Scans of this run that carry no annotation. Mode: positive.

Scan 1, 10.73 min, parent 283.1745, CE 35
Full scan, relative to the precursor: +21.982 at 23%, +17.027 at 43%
Mass | rel. int.
261.2527 | 41
70.0648 | 100
68.9696 | 41
62.9296 | 40

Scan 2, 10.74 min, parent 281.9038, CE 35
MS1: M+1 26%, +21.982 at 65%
Mass | rel. int.
176.1898 | 49
161.8043 | 57
152.1804 | 58
105.1056 | 50
101.8942 | 45
90.9761 | 100
77.8839 | 54

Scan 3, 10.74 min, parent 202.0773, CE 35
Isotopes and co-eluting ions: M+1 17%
Mass | rel. int.
202.0771 | 100
102.0912 | 5
93.8737 | 3
89.9824 | 4

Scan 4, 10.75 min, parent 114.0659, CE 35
Mass | rel. int.
114.0657 | 100
95.9810 | 34
73.0661 | 30

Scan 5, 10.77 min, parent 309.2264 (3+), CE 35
Mass | rel. int.
417.3841 | 23
410.5759 | 22
288.9959 | 20
273.1457 | 21
264.4418 | 28
191.6098 | 19
173.4593 | 100
155.6901 | 22
147.7517 | 18
136.0502 | 15
134.4963 | 15
128.4827 | 16
107.8774 | 12
105.4498 | 14
96.1352 | 12
95.2481 | 14
94.2979 | 11

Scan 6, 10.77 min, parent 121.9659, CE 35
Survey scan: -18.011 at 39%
Mass | rel. int.
104.0660 | 52
94.0647 | 86
93.0569 | 100
93.0313 | 53

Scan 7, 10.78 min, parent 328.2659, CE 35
Mass | rel. int.
221.0183 | 20
163.8927 | 26
133.0857 | 48
131.0964 | 24
126.8526 | 23
117.0725 | 62
101.0568 | 21
98.9839 | 62
95.9205 | 21
93.0362 | 100
89.0188 | 24
75.0258 | 53

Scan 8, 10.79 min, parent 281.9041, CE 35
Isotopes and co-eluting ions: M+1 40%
Mass | rel. int.
203.0118 | 40
163.0063 | 43
152.8870 | 40
90.9763 | 100
81.0691 | 37

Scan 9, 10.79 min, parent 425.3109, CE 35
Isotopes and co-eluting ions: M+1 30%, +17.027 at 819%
Mass | rel. int.
373.9290 | 46
248.2335 | 41
204.7601 | 44
185.0099 | 50
132.9100 | 45
117.0907 | 52
110.0989 | 53
90.9762 | 100
90.1237 | 40
67.0510 | 45

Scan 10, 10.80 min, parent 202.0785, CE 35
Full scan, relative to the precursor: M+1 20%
Mass | rel. int.
202.0771 | 100
197.1850 | 3
146.1122 | 4
102.0909 | 7
86.8999 | 4
65.0415 | 3

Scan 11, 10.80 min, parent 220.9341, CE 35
Mass | rel. int.
132.0785 | 28
90.9762 | 100
77.9675 | 27

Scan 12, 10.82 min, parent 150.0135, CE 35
Mass | rel. int.
143.4832 | 72
140.4592 | 68
138.7777 | 70
134.5432 | 66
128.7481 | 65
115.3864 | 66
98.0997 | 83
62.9816 | 100
62.1443 | 71
60.3555 | 71
56.6401 | 69
56.1779 | 61
51.0491 | 68
50.5226 | 83
50.5161 | 75

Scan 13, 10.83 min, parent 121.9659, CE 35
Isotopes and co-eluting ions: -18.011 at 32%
Mass | rel. int.
94.0648 | 82
93.0569 | 100
80.1055 | 85
74.9164 | 74
63.9807 | 76

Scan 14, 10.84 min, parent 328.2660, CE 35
Mass | rel. int.
274.3006 | 18
249.1596 | 20
174.0089 | 21
117.0727 | 36
99.9680 | 19
98.9837 | 65
97.8572 | 18
93.0362 | 100
89.0593 | 33
75.8912 | 19
75.0257 | 40

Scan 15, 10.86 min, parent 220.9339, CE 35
Mass | rel. int.
217.3314 | 31
197.1969 | 31
173.4602 | 100
148.8940 | 32
147.3711 | 52
147.3625 | 65
147.3541 | 67
147.3445 | 56
147.3366 | 28
91.4702 | 30
90.9761 | 99
66.7890 | 32
65.1631 | 30

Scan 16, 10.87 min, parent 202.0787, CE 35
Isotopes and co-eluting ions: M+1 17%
Mass | rel. int.
202.0772 | 100
186.9428 | 4
139.0023 | 3
137.8893 | 3
114.1023 | 3
94.9684 | 3
72.0805 | 3
67.9923 | 3

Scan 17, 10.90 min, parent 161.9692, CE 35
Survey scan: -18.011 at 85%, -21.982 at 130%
Mass | rel. int.
141.2877 | 88
125.7728 | 100
120.7842 | 100
52.8246 | 84
50.9028 | 83

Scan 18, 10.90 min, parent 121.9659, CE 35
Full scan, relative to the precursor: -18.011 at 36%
Mass | rel. int.
102.8803 | 61
94.0648 | 100
93.0569 | 65
85.0510 | 64
77.0857 | 68
72.0295 | 64
59.9149 | 65

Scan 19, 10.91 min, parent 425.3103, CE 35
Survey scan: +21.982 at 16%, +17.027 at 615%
Mass | rel. int.
326.3339 | 47
321.7893 | 40
173.4650 | 44
173.4575 | 100
147.3788 | 57
147.3701 | 60
147.3612 | 87
147.3515 | 85
147.3435 | 75
147.3178 | 45
125.4075 | 47
118.2283 | 43
112.5933 | 51
111.2678 | 43
104.5149 | 43
92.6278 | 41

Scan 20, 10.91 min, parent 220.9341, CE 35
Mass | rel. int.
148.0000 | 33
128.0715 | 31
100.0714 | 39
90.9762 | 100
63.0570 | 28

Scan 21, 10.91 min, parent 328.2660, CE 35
Mass | rel. int.
304.2293 | 31
158.9721 | 18
131.8911 | 17
117.0725 | 33
116.0523 | 20
98.9838 | 63
93.0362 | 100
89.0593 | 39
75.0258 | 45
73.9960 | 17
60.0893 | 18

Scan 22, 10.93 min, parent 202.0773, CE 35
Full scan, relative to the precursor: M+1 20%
Mass | rel. int.
202.0771 | 100
169.9414 | 3
102.0909 | 5
72.0806 | 4

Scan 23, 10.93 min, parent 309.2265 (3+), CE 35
Mass | rel. int.
892.7286 | 26
565.3934 | 21
552.6605 | 22
521.7668 | 20
257.8764 | 37
234.9926 | 19
197.2142 | 19
173.4580 | 100
154.8363 | 18
141.9845 | 16
112.1052 | 13
106.5026 | 13
102.8793 | 11

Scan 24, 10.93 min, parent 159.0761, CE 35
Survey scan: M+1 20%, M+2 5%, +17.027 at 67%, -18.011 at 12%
Mass | rel. int.
127.1182 | 7
113.0705 | 24
90.9762 | 11
70.0648 | 100

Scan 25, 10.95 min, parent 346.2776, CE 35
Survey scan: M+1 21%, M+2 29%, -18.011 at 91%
Mass | rel. int.
306.6701 | 19
304.2294 | 100
165.1073 | 18
119.1378 | 16
117.0724 | 50
110.8773 | 20
109.0876 | 19
93.0362 | 100
75.0258 | 42

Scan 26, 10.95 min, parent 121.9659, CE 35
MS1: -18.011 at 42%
Mass | rel. int.
118.1322 | 56
111.1469 | 48
101.9423 | 42
99.9389 | 46
94.0648 | 58
93.0570 | 100
89.0030 | 47
81.9107 | 45
80.0490 | 55
77.0209 | 47
72.9269 | 52
64.9060 | 54

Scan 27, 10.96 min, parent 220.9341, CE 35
Mass | rel. int.
173.4608 | 85
128.9787 | 22
90.9763 | 100
87.4196 | 23
69.4095 | 21
60.2076 | 18
59.2151 | 19
58.0146 | 20
53.5878 | 18

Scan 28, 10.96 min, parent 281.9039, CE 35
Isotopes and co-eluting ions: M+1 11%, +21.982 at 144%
Mass | rel. int.
194.9024 | 69
171.1263 | 67
134.0958 | 100
90.9762 | 86
87.0436 | 74
76.0604 | 75
69.9598 | 70

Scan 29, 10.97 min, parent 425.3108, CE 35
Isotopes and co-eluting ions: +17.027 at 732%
Mass | rel. int.
390.4784 | 79
266.9397 | 93
226.8501 | 77
90.9760 | 100

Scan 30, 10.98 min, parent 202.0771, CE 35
Mass | rel. int.
202.0771 | 100
82.0977 | 4
69.0700 | 4

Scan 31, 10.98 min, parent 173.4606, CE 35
Mass | rel. int.
173.4623 | 86
168.8457 | 42
153.9300 | 52
147.4081 | 50
147.3705 | 78
147.3605 | 100
147.3507 | 84
132.2360 | 50
110.5838 | 59
107.6552 | 46
94.6789 | 48
91.6498 | 43
89.2308 | 45
67.2818 | 56

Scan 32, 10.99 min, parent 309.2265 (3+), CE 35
Mass | rel. int.
578.8880 | 80
371.5273 | 71
335.6628 | 82
333.4807 | 68
327.5291 | 71
292.4657 | 82
260.7946 | 74
236.5296 | 68
219.7997 | 64
217.3486 | 76
195.1274 | 64
173.4631 | 74
173.4557 | 100
173.3980 | 65
168.1059 | 59
157.4949 | 58
155.2658 | 64
117.4758 | 61

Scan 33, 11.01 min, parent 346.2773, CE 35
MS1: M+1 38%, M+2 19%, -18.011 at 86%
Mass | rel. int.
304.2295 | 94
274.1809 | 12
234.0411 | 12
198.7715 | 12
182.0042 | 12
117.0725 | 49
116.0518 | 13
105.8791 | 12
96.8789 | 11
93.0363 | 100
88.0261 | 15
75.0258 | 51

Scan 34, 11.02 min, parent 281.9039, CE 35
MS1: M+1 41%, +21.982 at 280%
Mass | rel. int.
277.1003 | 32
266.0065 | 27
233.9218 | 35
150.0105 | 27
148.1354 | 28
132.8415 | 31
126.9103 | 28
90.9762 | 100
83.8845 | 28
69.0692 | 40
68.9925 | 25

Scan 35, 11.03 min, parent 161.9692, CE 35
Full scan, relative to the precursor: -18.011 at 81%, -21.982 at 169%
Mass | rel. int.
154.2823 | 46
153.6336 | 52
147.3802 | 54
147.3718 | 82
147.3632 | 81
147.3546 | 100
147.3452 | 76
147.3363 | 60
80.6398 | 45
75.6423 | 51
58.4265 | 46
52.6353 | 40

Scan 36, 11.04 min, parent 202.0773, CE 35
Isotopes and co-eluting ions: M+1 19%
Mass | rel. int.
202.0771 | 100
198.2159 | 3
102.0910 | 5
84.9593 | 3
63.9643 | 4
59.0683 | 3

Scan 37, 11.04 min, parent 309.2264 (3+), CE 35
Mass | rel. int.
601.3810 | 40
587.9659 | 41
447.1956 | 36
323.4343 | 43
316.3607 | 47
298.6520 | 45
249.9816 | 40
238.3572 | 38
221.0611 | 32
215.9660 | 37
209.0322 | 39
196.3538 | 33
173.4592 | 100
146.3192 | 28
134.5756 | 29
120.7484 | 24
116.8089 | 25
108.2145 | 26

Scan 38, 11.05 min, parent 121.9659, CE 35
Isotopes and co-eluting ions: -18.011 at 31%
Mass | rel. int.
105.0692 | 99
94.0649 | 99
80.0492 | 100
79.9165 | 67
69.9931 | 65

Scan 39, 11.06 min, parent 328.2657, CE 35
Mass | rel. int.
316.2568 | 22
304.2290 | 32
270.1071 | 25
240.1636 | 21
194.8778 | 24
187.7949 | 21
181.8809 | 23
175.9953 | 22
133.0860 | 26
120.8561 | 23
117.0725 | 45
116.0522 | 22
98.9837 | 95
93.0362 | 100
89.0593 | 30
83.0287 | 19
75.0257 | 43

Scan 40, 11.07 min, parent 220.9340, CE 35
Mass | rel. int.
155.0706 | 32
90.9762 | 100
75.9330 | 32
58.0649 | 46

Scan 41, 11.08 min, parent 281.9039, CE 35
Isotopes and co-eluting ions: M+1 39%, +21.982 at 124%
Mass | rel. int.
237.2158 | 37
142.8969 | 38
90.9762 | 100
70.0935 | 41

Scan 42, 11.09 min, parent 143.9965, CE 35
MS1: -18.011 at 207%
Mass | rel. int.
98.0961 | 100
85.9511 | 65
61.0520 | 56
57.9346 | 67
53.8951 | 56

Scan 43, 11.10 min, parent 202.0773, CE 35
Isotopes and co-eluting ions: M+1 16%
Mass | rel. int.
202.0770 | 100
185.5089 | 3
173.4574 | 16
161.5143 | 3
134.9547 | 3
119.6293 | 3
98.9388 | 3
62.3340 | 4
52.1706 | 3

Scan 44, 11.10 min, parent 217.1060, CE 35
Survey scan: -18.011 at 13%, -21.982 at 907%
Mass | rel. int.
217.1042 | 100
210.1904 | 49
111.0438 | 54
91.0845 | 44
83.0485 | 52
80.9474 | 45
62.0465 | 54
62.0321 | 46
54.9104 | 49

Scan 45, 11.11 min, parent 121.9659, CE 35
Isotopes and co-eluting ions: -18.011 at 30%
Mass | rel. int.
111.0846 | 44
100.1113 | 43
99.9794 | 46
93.0570 | 100
58.9669 | 47
57.9872 | 45

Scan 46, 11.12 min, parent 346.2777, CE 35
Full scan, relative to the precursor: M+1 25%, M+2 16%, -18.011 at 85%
Mass | rel. int.
304.2295 | 100
289.9240 | 11
253.8269 | 13
227.0204 | 14
220.0056 | 17
117.0726 | 40
116.0520 | 28
114.8408 | 11
93.0362 | 87
90.9759 | 17
75.0257 | 30

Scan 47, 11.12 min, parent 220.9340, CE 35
Mass | rel. int.
211.1504 | 35
117.0693 | 40
105.8891 | 28
101.0683 | 28
91.0439 | 26
90.9762 | 100
76.9574 | 27
58.0649 | 70

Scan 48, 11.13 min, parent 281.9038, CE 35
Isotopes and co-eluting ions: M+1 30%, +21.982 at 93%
Mass | rel. int.
162.1234 | 40
90.9762 | 100
87.0436 | 71
79.0817 | 36

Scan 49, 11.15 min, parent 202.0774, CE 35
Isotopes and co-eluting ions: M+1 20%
Mass | rel. int.
202.0771 | 100
159.0277 | 4
102.0906 | 4
89.1263 | 3
76.0332 | 4

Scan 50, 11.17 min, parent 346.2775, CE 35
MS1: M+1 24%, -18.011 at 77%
Mass | rel. int.
304.2295 | 100
275.7258 | 18
253.2423 | 14
215.7783 | 15
121.0046 | 17
117.0725 | 52
109.0675 | 19
93.0362 | 96
90.9763 | 16
75.0257 | 63
69.9481 | 16
68.9553 | 15
61.9357 | 13

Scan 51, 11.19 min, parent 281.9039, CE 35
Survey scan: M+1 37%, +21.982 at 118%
Mass | rel. int.
267.6933 | 64
173.4634 | 98
173.4555 | 100
166.6485 | 47
136.3823 | 47
111.6785 | 44
90.9762 | 91
90.7644 | 46
73.0281 | 54
71.7942 | 41
68.6491 | 46
67.1455 | 48
66.7178 | 43

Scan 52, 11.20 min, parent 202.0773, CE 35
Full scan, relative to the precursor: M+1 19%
Mass | rel. int.
202.0771 | 100
163.1346 | 3
121.1539 | 3
80.8693 | 3

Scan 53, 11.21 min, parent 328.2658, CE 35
Mass | rel. int.
279.1903 | 20
256.7215 | 17
236.0883 | 16
117.0724 | 22
98.9838 | 65
93.0362 | 100
75.0258 | 47
73.0480 | 17
65.9441 | 20

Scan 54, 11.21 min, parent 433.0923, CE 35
Mass | rel. int.
410.8918 | 13
385.9993 | 12
365.1056 | 100
338.3949 | 15
293.7315 | 13
275.7413 | 17
274.8964 | 13
217.1471 | 13
211.1826 | 15
203.0519 | 15
162.8166 | 13
89.0593 | 29
80.9474 | 13

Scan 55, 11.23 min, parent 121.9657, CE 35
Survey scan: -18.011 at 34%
Mass | rel. int.
93.0567 | 100
79.0517 | 71

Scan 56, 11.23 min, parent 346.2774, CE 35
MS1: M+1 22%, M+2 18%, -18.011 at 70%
Mass | rel. int.
324.9837 | 14
304.2293 | 83
290.8913 | 12
255.1744 | 12
219.2234 | 14
214.7624 | 14
196.0777 | 12
155.9772 | 14
117.0726 | 32
116.0521 | 13
93.0362 | 100
75.0257 | 57

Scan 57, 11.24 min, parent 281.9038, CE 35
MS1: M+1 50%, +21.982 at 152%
Mass | rel. int.
181.1859 | 53
180.2030 | 45
90.9762 | 100

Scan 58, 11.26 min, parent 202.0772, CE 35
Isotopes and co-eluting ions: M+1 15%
Mass | rel. int.
202.0771 | 100
173.4629 | 11
113.8374 | 4
102.0911 | 4
96.4478 | 3
81.6964 | 4
66.5027 | 3
59.4347 | 3

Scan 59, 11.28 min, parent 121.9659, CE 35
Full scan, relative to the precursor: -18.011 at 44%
Mass | rel. int.
110.0490 | 41
94.0649 | 100
74.9492 | 50
63.9794 | 40

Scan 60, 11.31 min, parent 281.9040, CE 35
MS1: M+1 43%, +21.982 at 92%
Mass | rel. int.
274.2367 | 68
247.0917 | 65
152.0860 | 71
127.1542 | 74
90.9765 | 100
87.0437 | 68
83.9883 | 61

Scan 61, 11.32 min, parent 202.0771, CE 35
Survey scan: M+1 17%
Mass | rel. int.
202.0771 | 100
153.1740 | 4
144.8340 | 3
107.1049 | 3
102.0908 | 4
91.9798 | 3
85.0364 | 3
72.9090 | 4
68.9753 | 4

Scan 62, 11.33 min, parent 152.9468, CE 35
Mass | rel. int.
123.3494 | 82
120.7784 | 88
108.0436 | 79
77.3208 | 87
68.4576 | 86
67.4718 | 100
56.4347 | 92
50.5812 | 98

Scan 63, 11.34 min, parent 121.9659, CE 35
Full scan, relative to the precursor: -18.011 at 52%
Mass | rel. int.
96.8992 | 70
93.0571 | 100
80.0490 | 92

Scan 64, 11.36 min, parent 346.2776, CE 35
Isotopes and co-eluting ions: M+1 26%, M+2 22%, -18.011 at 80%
Mass | rel. int.
341.9145 | 15
304.2295 | 89
243.2206 | 18
242.2290 | 14
203.9042 | 14
135.1528 | 15
129.8364 | 14
117.0726 | 41
116.0520 | 18
99.8726 | 14
93.0361 | 100
84.0994 | 15
81.0153 | 18
75.0257 | 60
73.0494 | 16

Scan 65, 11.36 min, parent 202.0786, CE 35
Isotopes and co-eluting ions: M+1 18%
Mass | rel. int.
202.0771 | 100
173.4582 | 10
137.5403 | 4
118.2591 | 3
102.0910 | 3
92.3809 | 3
82.4440 | 3
80.2178 | 3
78.2443 | 3
67.0348 | 3
63.3167 | 3
63.2729 | 3
55.4228 | 3
52.5765 | 3

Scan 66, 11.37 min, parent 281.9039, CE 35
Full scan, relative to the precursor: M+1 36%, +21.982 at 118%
Mass | rel. int.
168.9603 | 77
150.9199 | 69
130.8611 | 71
126.0018 | 61
90.9763 | 100
79.0798 | 64
67.0810 | 70
65.0553 | 64

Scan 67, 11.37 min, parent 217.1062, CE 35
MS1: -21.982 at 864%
Mass | rel. int.
217.1043 | 81
173.0799 | 80
155.0699 | 100
139.0877 | 58
107.0187 | 55
91.0281 | 55
80.9476 | 83
80.9005 | 52

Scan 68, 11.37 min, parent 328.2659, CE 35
Mass | rel. int.
304.2298 | 50
191.1286 | 30
133.0855 | 38
117.0726 | 67
100.9298 | 29
98.9837 | 99
93.0362 | 100
89.0595 | 43
75.0257 | 86
73.0282 | 42

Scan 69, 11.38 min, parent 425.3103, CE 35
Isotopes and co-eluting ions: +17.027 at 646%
Mass | rel. int.
406.0007 | 81
391.7665 | 100
234.8372 | 68
109.9488 | 74
84.8871 | 75
74.9232 | 71

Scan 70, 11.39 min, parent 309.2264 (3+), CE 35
Mass | rel. int.
780.9872 | 32
701.4022 | 31
453.3738 | 34
432.6884 | 32
357.7594 | 31
266.6387 | 38
192.9065 | 27
173.4603 | 100
169.9523 | 27
129.1254 | 19
126.7791 | 24
121.2812 | 22
117.0222 | 26
114.0044 | 19
109.4094 | 19
99.8210 | 15
98.6472 | 15

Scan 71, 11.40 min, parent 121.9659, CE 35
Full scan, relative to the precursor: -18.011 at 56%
Mass | rel. int.
99.9385 | 71
94.0648 | 70
93.0569 | 100
80.0492 | 81
78.9061 | 61
61.9106 | 67
56.9539 | 65

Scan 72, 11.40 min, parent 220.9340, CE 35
Mass | rel. int.
156.0863 | 24
117.0693 | 36
90.9762 | 100
58.0648 | 24

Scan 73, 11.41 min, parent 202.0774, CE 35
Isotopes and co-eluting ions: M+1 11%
Mass | rel. int.
202.0770 | 100
164.8180 | 3
145.1378 | 3
102.0910 | 3
102.0358 | 3
88.0078 | 3
77.9892 | 3
76.9208 | 3
74.9496 | 3
59.0401 | 4

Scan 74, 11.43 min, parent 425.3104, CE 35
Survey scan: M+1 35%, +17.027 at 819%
Mass | rel. int.
222.1414 | 52
173.4636 | 47
147.3905 | 47
147.3800 | 67
147.3716 | 75
147.3617 | 100
147.3525 | 100
147.3427 | 80
147.3325 | 49
145.1283 | 40
78.4394 | 42

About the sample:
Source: Homo sapiens
Acquired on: Obitrap ID-X Tribrid
Decomposition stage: Skeletonised
Time: 872 days post-mortem
Method: HILIC, positive ESI, metabolomics
Material: tibial bone
Clinical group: deceased body donor
Project: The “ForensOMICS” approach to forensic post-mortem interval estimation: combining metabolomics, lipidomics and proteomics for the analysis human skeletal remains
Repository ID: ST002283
